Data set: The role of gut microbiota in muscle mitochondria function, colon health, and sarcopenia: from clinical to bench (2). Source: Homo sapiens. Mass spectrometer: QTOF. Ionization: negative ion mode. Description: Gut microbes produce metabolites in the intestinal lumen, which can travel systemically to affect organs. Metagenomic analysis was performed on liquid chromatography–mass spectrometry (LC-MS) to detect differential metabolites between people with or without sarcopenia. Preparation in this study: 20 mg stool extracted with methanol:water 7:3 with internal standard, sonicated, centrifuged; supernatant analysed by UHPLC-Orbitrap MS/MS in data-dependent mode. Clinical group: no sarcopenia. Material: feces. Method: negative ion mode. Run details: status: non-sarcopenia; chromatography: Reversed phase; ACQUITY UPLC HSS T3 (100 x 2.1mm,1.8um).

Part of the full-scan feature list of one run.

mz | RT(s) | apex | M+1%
554.122 | 447 | 1.1e3 | 28
451.240 | 447 | 4.5e2 | -
805.556 | 447 | 4.5e2 | -
424.246 | 447 | 4.4e2 | -
555.222 | 447 | 4.2e2 | -
552.247 | 447 | 4.0e2 | -
377.232 | 447 | 3.6e2 | -
555.338 | 447 | 8.7e2 | 49
487.271 | 447 | 6.1e2 | -
549.276 | 447 | 4.1e2 | -
553.128 | 447 | 3.7e2 | -
193.815 | 447 | 3.3e2 | -
197.962 | 448 | 4.0e2 | -
399.183 | 448 | 3.8e2 | -
189.860 | 448 | 3.4e2 | -
367.118 | 448 | 3.4e2 | -
474.291 | 448 | 2.8e2 | -
395.188 | 449 | 9.5e2 | -
451.304 | 449 | 4.7e2 | -
527.146 | 449 | 4.2e2 | -
201.835 | 449 | 2.8e2 | -
500.126 | 449 | 5.3e2 | -
197.766 | 449 | 3.6e2 | -
770.860 | 449 | 3.2e2 | -
287.223 | 450 | 5.8e2 | -
634.887 | 450 | 3.1e2 | -
525.251 | 450 | 1.3e3 | -
425.245 | 450 | 1.1e3 | 26
281.248 | 450 | 4.1e2 | -
243.790 | 451 | 4.2e2 | -
101.002 | 451 | 2.9e2 | -
781.558 | 451 | 6.4e2 | -
499.916 | 451 | 3.8e2 | -
516.148 | 452 | 8.2e2 | -
511.233 | 452 | 5.9e2 | -
454.279 | 452 | 1.4e3 | 28
449.242 | 452 | 1.3e3 | 25
393.227 | 452 | 6.2e2 | -
556.119 | 452 | 5.2e2 | -
518.146 | 452 | 4.4e2 | -
549.276 | 452 | 3.6e2 | -
473.286 | 453 | 1.1e3 | 26
805.556 | 453 | 7.2e2 | 58
555.222 | 453 | 4.7e2 | -
132.900 | 453 | 3.6e2 | -
528.202 | 453 | 3.0e2 | -
766.534 | 454 | 1.0e3 | -
409.258 | 454 | 9.7e2 | -
552.247 | 454 | 4.5e2 | -
513.286 | 454 | 4.8e2 | -
488.236 | 455 | 1.3e3 | 27
436.336 | 455 | 1.3e3 | -
501.320 | 455 | 4.6e2 | -
569.313 | 455 | 6.6e2 | 48
331.190 | 455 | 5.9e2 | -
195.139 | 455 | 5.6e2 | -
768.861 | 455 | 3.4e2 | -
173.012 | 455 | 3.1e2 | -
311.222 | 456 | 1.0e3 | -
201.025 | 456 | 7.1e2 | -
169.160 | 456 | 6.8e2 | -
770.863 | 456 | 2.2e2 | -
301.157 | 457 | 5.7e2 | -
511.271 | 457 | 5.6e2 | -
375.218 | 457 | 3.5e2 | -
193.816 | 457 | 3.3e2 | -
211.000 | 457 | 2.8e2 | -
471.271 | 458 | 8.6e2 | -
553.206 | 458 | 5.9e2 | -
507.240 | 458 | 5.3e2 | -
178.834 | 458 | 3.9e2 | -
277.770 | 458 | 3.6e2 | -
509.220 | 458 | 7.1e2 | -
227.201 | 458 | 5.5e2 | -
801.526 | 459 | 9.4e2 | 57
241.793 | 459 | 8.0e2 | -
571.178 | 459 | 7.7e2 | -
550.109 | 459 | 7.3e2 | -
573.237 | 459 | 5.6e2 | -
313.237 | 459 | 4.3e2 | -
547.257 | 459 | 3.3e2 | -
447.226 | 459 | 1.2e3 | 26
485.256 | 459 | 1.1e3 | -
552.107 | 459 | 6.6e2 | -
243.790 | 459 | 4.3e2 | -
620.238 | 459 | 4.3e2 | -
537.229 | 459 | 4.0e2 | -
454.202 | 459 | 3.8e2 | -
137.892 | 459 | 3.3e2 | -
472.275 | 459 | 2.7e2 | -
279.195 | 460 | 4.8e2 | -
176.837 | 460 | 4.0e2 | -
132.900 | 460 | 3.9e2 | -
549.287 | 461 | 3.0e2 | -
173.013 | 462 | 4.0e2 | -
571.223 | 463 | 5.8e2 | -
171.103 | 463 | 3.4e2 | -
634.218 | 463 | 3.3e2 | -
449.172 | 463 | 1.2e3 | -
451.171 | 463 | 4.6e2 | -
